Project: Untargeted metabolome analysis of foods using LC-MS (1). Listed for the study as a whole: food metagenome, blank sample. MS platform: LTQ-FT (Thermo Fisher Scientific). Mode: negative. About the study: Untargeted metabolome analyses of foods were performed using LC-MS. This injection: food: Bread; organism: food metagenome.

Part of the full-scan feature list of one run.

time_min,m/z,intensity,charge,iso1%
9.27,270.980,7.0e3,-,-
9.31,498.941,2.4e4,-,-
9.34,384.960,1.5e4,1,38
9.34,499.941,1.3e4,-,-
9.34,500.938,1.2e4,-,-
9.38,612.921,1.2e4,-,-
9.42,754.827,6.9e3,-,-
9.46,904.850,8.9e3,-,-
9.49,588.911,1.3e4,-,-
9.49,730.380,1.1e4,-,-
9.49,887.854,1.1e4,2,59
9.49,552.473,8.8e3,-,-
9.49,1016.334,8.5e3,2,168
9.49,756.824,7.0e3,-,-
9.49,1070.825,6.6e3,-,-
9.53,960.841,1.7e4,1,65
9.53,613.855,1.4e4,-,-
9.53,619.896,1.2e4,-,-
9.53,959.342,1.1e4,-,-
9.53,1045.828,1.0e4,-,-
9.53,390.941,9.0e3,-,-
9.53,1381.133,8.4e3,-,-
9.53,690.569,6.9e3,-,-
9.56,702.883,3.4e4,1,69
9.56,590.900,2.6e4,-,-
9.56,957.844,2.0e4,-,-
9.56,929.849,1.2e4,-,-
9.56,490.891,8.7e3,-,-
9.56,952.834,7.8e3,-,-
9.56,1042.829,7.5e3,-,-
9.56,394.618,7.4e3,-,-
9.56,672.391,7.3e3,-,-
9.56,886.854,7.2e3,-,-
9.60,817.865,2.1e4,1,61
9.60,930.847,1.9e4,1,82
9.60,560.908,1.9e4,-,-
9.60,814.867,1.7e4,-,-
9.60,1015.834,1.4e4,1,99
9.60,830.864,1.0e4,2,106
9.60,675.889,1.0e4,1,58
